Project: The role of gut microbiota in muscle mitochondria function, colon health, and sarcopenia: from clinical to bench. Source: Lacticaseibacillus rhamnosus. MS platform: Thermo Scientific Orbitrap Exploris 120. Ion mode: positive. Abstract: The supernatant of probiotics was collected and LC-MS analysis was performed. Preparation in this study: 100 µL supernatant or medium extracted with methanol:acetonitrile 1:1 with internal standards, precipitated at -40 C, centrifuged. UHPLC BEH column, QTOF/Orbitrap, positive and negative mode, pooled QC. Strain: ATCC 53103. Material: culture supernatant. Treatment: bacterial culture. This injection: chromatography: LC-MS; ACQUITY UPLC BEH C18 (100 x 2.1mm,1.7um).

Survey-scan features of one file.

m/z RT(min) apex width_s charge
700.4 2.67 1.6e6 3 1
203.1 2.67 1.1e6 4 -
627.4 2.67 9.7e5 5 -
625.4 2.67 9.3e5 3 -
428.2 2.67 9.0e5 4 -
534.2 2.67 7.8e5 3 -
209.1 2.67 7.4e5 5 -
215.1 2.67 6.7e5 3 -
457.2 2.67 6.5e5 7 1
661.3 2.67 6.0e5 5 -
135.1 2.69 3.4e6 4 -
363.2 2.69 3.3e6 3 -
265.1 2.69 2.3e6 3 -
243.1 2.69 2.3e6 3 -
226.1 2.69 1.3e6 3 -
89.1 2.69 1.3e6 4 -
639.4 2.69 7.1e5 3 -
233.1 2.69 5.9e5 7 -
442.3 2.69 5.0e5 4 1
358.2 2.70 7.2e6 3 1
268.1 2.70 1.2e6 3 -
384.2 2.70 8.5e5 2 -
341.2 2.70 8.1e5 3 -
765.5 2.70 7.2e5 3 1
334.2 2.70 7.1e5 3 -
472.3 2.70 6.0e5 4 -
690.4 2.70 4.6e5 7 -
252.1 2.71 5.1e6 3 -
253.1 2.71 4.4e6 3 -
219.1 2.71 3.9e6 3 -
275.1 2.71 1.8e6 3 -
738.9 2.71 1.3e6 3 -
407.2 2.71 1.2e6 3 -
431.2 2.71 5.8e5 3 -
260.2 2.71 5.3e5 9 -
801.5 2.71 4.9e5 5 1
153.1 2.72 1.8e6 4 -
694.9 2.72 6.9e5 5 -
300.2 2.72 5.9e5 4 -
451.2 2.72 5.6e5 4 -
823.5 2.72 5.5e5 5 -
802.0 2.72 4.8e5 5 -
446.3 2.73 6.8e6 3 1
345.2 2.73 6.6e5 9 -
694.1 2.73 6.2e5 7 -
467.2 2.73 4.9e5 2 -
490.3 2.74 5.7e6 3 1
371.2 2.74 1.4e6 5 1
708.8 2.74 9.6e5 4 -
723.1 2.74 7.9e5 9 -
709.1 2.74 5.6e5 8 -
679.7 2.74 4.8e5 7 -
352.2 2.75 4.8e6 3 1
534.3 2.75 4.2e6 3 1
330.1 2.75 3.8e6 4 1
140.1 2.75 3.5e6 5 -
469.3 2.75 1.8e6 3 -
156.0 2.75 1.1e6 5 -
693.7 2.75 7.8e5 8 -
708.4 2.75 7.6e5 5 1
578.3 2.76 3.0e6 3 1
622.4 2.76 2.0e6 3 1
723.4 2.76 8.1e5 10 -
680.4 2.76 6.3e5 7 -
599.3 2.76 5.4e5 4 -
416.3 2.76 4.8e5 8 -
504.3 2.77 1.4e6 3 -
273.1 2.77 1.1e6 6 -
209.1 2.77 8.0e5 5 -
666.4 2.77 7.9e5 3 -
344.2 2.77 5.7e5 3 -
220.1 2.79 3.2e6 3 -
387.3 2.79 2.7e6 5 1
252.1 2.79 2.5e6 2 -
148.1 2.79 1.8e6 3 -
342.1 2.79 1.8e6 3 1
292.2 2.79 1.3e6 2 -
284.1 2.79 1.1e6 3 -
129.1 2.79 5.0e5 10 -
263.1 2.79 4.7e5 3 -
219.1 2.80 2.3e6 3 -
162.1 2.80 2.0e6 3 -
176.1 2.80 1.8e6 4 -
695.4 2.80 8.8e5 6 -
695.0 2.80 8.5e5 7 1
364.1 2.80 8.2e5 3 -
305.1 2.80 8.0e5 3 -
397.2 2.80 7.5e5 3 -
723.8 2.80 6.5e5 5 -
177.1 2.81 2.9e6 3 -
552.3 2.81 1.9e6 4 -
724.4 2.81 1.8e6 3 1
724.8 2.81 1.7e6 3 -
710.1 2.81 1.3e6 3 -
709.8 2.81 1.2e6 3 1
274.1 2.81 1.2e6 3 -
112.1 2.81 1.1e6 10 -
738.1 2.81 1.0e6 9 -
725.1 2.81 9.6e5 4 -
737.8 2.81 9.1e5 9 -
710.4 2.81 7.4e5 4 -
1078.1 2.81 7.1e5 3 -
1056.1 2.81 6.5e5 3 -
568.3 2.81 6.1e5 4 1
827.0 2.81 5.8e5 7 -
1077.6 2.81 5.5e5 3 1
406.2 2.81 5.3e5 3 -
472.3 2.81 5.3e5 5 -
695.8 2.81 5.2e5 5 -
1055.6 2.81 4.6e5 4 1
754.1 2.82 3.4e6 4 -
753.8 2.82 2.9e6 3 1
739.4 2.82 2.6e6 4 -
739.1 2.82 2.3e6 4 -
754.5 2.82 2.2e6 3 -
739.8 2.82 1.7e6 4 -
589.3 2.82 1.4e6 3 -
767.5 2.82 1.2e6 8 -
782.1 2.82 1.1e6 9 -
752.8 2.82 1.0e6 6 -
194.2 2.82 9.4e5 6 -
752.5 2.82 8.8e5 7 1
767.8 2.82 8.2e5 6 -
1099.7 2.82 7.1e5 3 -
753.1 2.82 7.1e5 8 -
1122.2 2.82 6.2e5 3 1
1100.2 2.82 6.0e5 5 -
450.3 2.82 6.0e5 4 -
1144.2 2.82 5.5e5 3 -
1121.7 2.82 5.5e5 3 -
625.3 2.82 5.4e5 3 1
1143.7 2.82 4.7e5 4 1
768.5 2.83 3.1e6 4 1
768.8 2.83 3.1e6 4 -
769.1 2.83 2.1e6 4 -
203.1 2.83 8.4e5 5 -
574.3 2.83 7.8e5 5 1
486.3 2.83 7.3e5 5 -
195.1 2.83 6.6e5 5 -
275.1 2.83 5.9e5 4 -
125.1 2.83 4.6e5 4 -
130.1 2.84 4.3e6 9 1
798.2 2.84 3.7e6 3 1
783.5 2.84 3.7e6 4 1
783.1 2.84 3.0e6 4 1
798.5 2.84 2.8e6 3 -
783.8 2.84 2.4e6 4 -
690.4 2.84 2.0e6 3 -
70.1 2.84 1.2e6 9 -
781.8 2.84 1.1e6 5 1
811.8 2.84 1.0e6 5 -
662.4 2.84 6.1e5 7 1
711.4 2.84 5.9e5 4 1
706.4 2.84 4.9e5 7 1
266.1 2.85 7.4e6 3 1
279.1 2.85 4.8e6 3 1
812.8 2.85 4.4e6 3 1
827.5 2.85 4.2e6 3 1
797.8 2.85 3.6e6 3 1
812.5 2.85 3.4e6 3 1
827.2 2.85 3.4e6 3 1
827.8 2.85 2.9e6 3 -
813.2 2.85 2.9e6 3 -
811.5 2.85 1.4e6 5 -
826.2 2.85 1.3e6 6 -
811.1 2.85 1.2e6 5 1
796.5 2.85 1.1e6 5 1
840.8 2.85 1.1e6 4 -
767.1 2.85 1.0e6 8 1
825.8 2.85 9.5e5 5 -
855.5 2.85 9.4e5 5 -
797.1 2.85 9.3e5 6 -
225.1 2.85 9.1e5 3 -
618.3 2.85 8.3e5 5 1
72.5 2.85 8.0e5 3 -
223.1 2.85 7.1e5 3 1
288.1 2.85 6.3e5 7 -
74.9 2.85 6.1e5 3 -
256.1 2.85 5.8e5 3 -
198.2 2.85 5.7e5 3 -
283.1 2.85 5.4e5 3 -
443.2 2.85 5.0e5 7 1
184.1 2.85 4.7e5 3 -
842.2 2.86 4.6e6 3 1
391.2 2.86 4.1e6 3 1
856.9 2.86 4.0e6 3 -
162.1 2.86 3.6e6 3 -
841.8 2.86 3.0e6 3 1
150.1 2.86 3.0e6 4 1
856.5 2.86 2.9e6 3 1
842.5 2.86 2.7e6 3 -
871.5 2.86 2.4e6 3 -
857.2 2.86 2.3e6 3 -
218.1 2.86 2.0e6 3 -
871.2 2.86 1.9e6 3 1
227.1 2.86 1.8e6 3 -
871.9 2.86 1.7e6 3 -
285.1 2.86 1.6e6 3 -
796.8 2.86 1.3e6 7 -
183.1 2.86 1.3e6 4 -
324.1 2.86 1.2e6 3 -
840.5 2.86 9.8e5 5 1
307.0 2.86 9.3e5 3 -
855.2 2.86 7.9e5 5 1
202.1 2.86 7.6e5 5 -
841.2 2.86 7.6e5 5 -
869.9 2.86 6.8e5 4 -
855.8 2.86 6.7e5 5 -
526.3 2.86 6.6e5 3 1
658.2 2.86 6.4e5 3 -
647.2 2.86 6.4e5 3 -
657.9 2.86 6.0e5 3 1
870.2 2.86 5.8e5 6 -
884.9 2.86 5.7e5 5 -
647.4 2.86 5.7e5 3 -
208.2 2.86 5.1e5 5 -
658.4 2.86 5.0e5 3 -
886.2 2.87 1.6e6 3 1
197.1 2.87 1.1e6 3 -
886.5 2.87 1.1e6 3 -
680.2 2.87 6.7e5 4 -
173.1 2.87 6.2e5 3 -
669.4 2.87 4.9e5 3 -
668.9 2.87 4.8e5 3 -
138.1 2.89 5.5e6 3 -
289.1 2.89 5.1e6 5 -
427.2 2.89 2.0e6 3 -
428.2 2.89 1.1e6 4 -
885.9 2.89 1.1e6 4 1
900.9 2.89 1.0e6 4 -
900.5 2.89 8.9e5 4 1
915.6 2.89 7.9e5 3 -
901.2 2.89 7.3e5 4 -
669.2 2.89 7.1e5 3 -
930.2 2.89 5.3e5 3 -
691.2 2.89 5.3e5 5 -
915.9 2.89 5.0e5 3 -
304.2 2.90 6.4e6 3 -
139.1 2.90 5.1e6 3 -
305.1 2.90 4.4e6 3 1
271.2 2.90 2.3e6 8 -
204.0 2.90 8.6e5 3 -
421.3 2.90 6.5e5 3 -
441.2 2.90 5.6e5 5 -
702.1 2.90 5.1e5 3 -
702.3 2.90 4.7e5 3 -
311.1 2.91 4.3e6 3 -
116.1 2.91 4.2e6 3 -
233.2 2.91 1.3e6 3 1
187.1 2.91 1.1e6 3 -
1122.6 2.91 1.0e6 3 1
327.1 2.91 5.3e5 4 -
315.2 2.92 4.5e6 3 -
287.2 2.92 3.2e6 4 -
189.1 2.92 1.6e6 4 1
1100.6 2.92 1.4e6 3 1
195.1 2.92 7.2e5 6 -
354.2 2.92 5.6e5 7 -
452.2 2.92 4.7e5 3 -
255.1 2.93 4.3e6 3 -
349.2 2.93 2.9e6 3 -
211.1 2.93 2.4e6 3 -
277.1 2.93 2.3e6 3 1
561.8 2.93 1.7e6 3 1
330.2 2.93 1.7e6 4 -
225.1 2.93 1.3e6 3 -
562.3 2.93 1.1e6 3 -
565.3 2.93 1.1e6 3 1
248.1 2.93 1.0e6 9 -
425.2 2.93 1.0e6 3 1
236.1 2.93 6.1e5 4 -
240.1 2.93 5.7e5 4 -
407.2 2.93 4.7e5 3 -
470.3 2.94 3.3e6 3 1
403.2 2.94 2.4e6 3 1
320.2 2.94 2.3e6 5 -
260.1 2.94 1.9e6 4 -
282.1 2.94 1.2e6 7 -
224.1 2.94 1.2e6 3 -
654.4 2.94 1.0e6 4 1
385.2 2.94 1.0e6 7 1
295.2 2.94 8.8e5 3 -
370.1 2.94 8.8e5 5 -
543.3 2.94 8.5e5 3 1
397.2 2.94 7.3e5 6 -
280.1 2.94 6.0e5 3 -
450.2 2.94 5.9e5 3 -
246.1 2.95 7.5e6 3 -
203.1 2.95 6.0e6 5 -
365.2 2.95 5.8e6 5 -
343.2 2.95 3.2e6 3 1
380.2 2.95 2.6e6 3 -
329.2 2.95 2.4e6 3 -
147.1 2.95 2.4e6 7 -
244.1 2.95 2.0e6 7 -
290.2 2.95 1.8e6 6 -
402.2 2.95 1.8e6 3 -
188.1 2.95 1.8e6 3 -
268.1 2.95 1.6e6 6 -
486.3 2.95 1.4e6 3 1
676.4 2.95 1.4e6 5 1
468.3 2.95 1.3e6 3 1
210.1 2.95 1.1e6 3 -
283.1 2.95 9.6e5 3 -
218.1 2.95 9.0e5 3 -
337.1 2.95 7.3e5 3 -
457.2 2.95 7.0e5 3 -
480.3 2.95 6.8e5 5 -
361.2 2.95 6.7e5 6 -
180.1 2.95 6.2e5 5 -
285.2 2.95 6.0e5 7 -
323.1 2.95 5.9e5 3 -
453.1 2.95 5.1e5 3 -
222.1 2.95 4.9e5 3 -
475.3 2.95 4.9e5 6 -
178.1 2.95 4.7e5 5 -
446.3 2.95 4.7e5 4 -
387.0 2.96 4.0e6 3 1
200.1 2.96 3.5e6 3 1
331.2 2.96 2.7e6 3 1
353.2 2.96 2.6e6 3 -
249.1 2.96 2.6e6 3 1
227.1 2.96 2.3e6 3 -
387.5 2.96 1.4e6 2 -
435.2 2.96 1.3e6 3 1
308.1 2.96 1.2e6 5 -
205.1 2.96 1.1e6 5 -
398.0 2.96 7.4e5 5 -
88.0 2.96 7.4e5 3 -
181.1 2.96 4.7e5 5 -
126.0 2.97 4.5e6 3 1
472.3 2.97 1.9e6 3 1
302.2 2.97 1.1e6 5 -
661.8 2.97 1.1e6 3 1
662.3 2.97 8.8e5 5 1
773.1 2.97 6.6e5 3 -
340.2 2.99 2.4e6 3 1
342.2 2.99 1.6e6 3 -
376.2 2.99 1.3e6 3 -
494.3 2.99 9.1e5 3 1
197.1 2.99 7.0e5 5 -
199.1 2.99 6.5e5 3 -
169.1 3.00 5.4e6 3 1
692.3 3.00 2.4e6 4 1
286.2 3.00 1.9e6 5 -
619.3 3.00 1.7e6 3 1
284.1 3.00 1.6e6 3 -
591.3 3.00 1.2e6 5 -
217.1 3.00 1.2e6 5 -
258.2 3.00 1.1e6 3 -
223.1 3.00 9.2e5 3 -
336.2 3.00 8.6e5 4 -
272.1 3.00 7.3e5 6 -
464.2 3.00 7.2e5 3 -
547.3 3.00 7.1e5 5 -
753.4 3.00 6.6e5 3 -
263.1 3.00 6.5e5 8 -
187.1 3.00 5.8e5 3 -
591.8 3.00 5.7e5 7 -
398.2 3.00 5.7e5 3 -
613.9 3.00 5.6e5 5 -
503.3 3.00 5.1e5 3 -
424.2 3.00 4.7e5 6 -
492.3 3.00 4.7e5 9 1
148.1 3.01 5.3e6 5 1
146.1 3.01 5.2e6 3 -
289.1 3.01 4.5e6 3 -
145.1 3.01 2.5e6 2 -
298.1 3.01 2.5e6 3 1
241.1 3.01 2.2e6 3 -
316.2 3.01 2.0e6 7 -
357.2 3.01 1.9e6 3 1
387.2 3.01 1.7e6 5 1
294.2 3.01 1.5e6 4 -
429.2 3.01 1.4e6 5 1
253.1 3.01 9.6e5 3 -
347.2 3.01 9.5e5 3 -
613.4 3.01 9.1e5 5 -
339.2 3.01 8.6e5 3 -
569.3 3.01 7.9e5 5 1
533.3 3.01 6.8e5 4 -
356.1 3.01 6.1e5 4 -
369.2 3.01 5.8e5 5 -
291.1 3.01 5.8e5 3 -
186.1 3.01 5.3e5 22 -
775.4 3.01 4.9e5 5 -
164.1 3.01 4.7e5 6 -
370.2 3.01 4.7e5 4 -
456.2 3.01 4.6e5 3 -
310.1 3.02 6.1e6 3 1
351.2 3.02 5.9e6 3 1
377.2 3.02 4.7e6 3 1
553.3 3.02 4.7e6 4 1
720.4 3.02 2.2e6 5 1
698.4 3.02 2.1e6 3 1
525.3 3.02 1.3e6 3 -
657.4 3.02 1.2e6 5 -
409.2 3.02 1.2e6 3 -
350.1 3.02 1.0e6 3 -
575.3 3.02 1.0e6 4 1
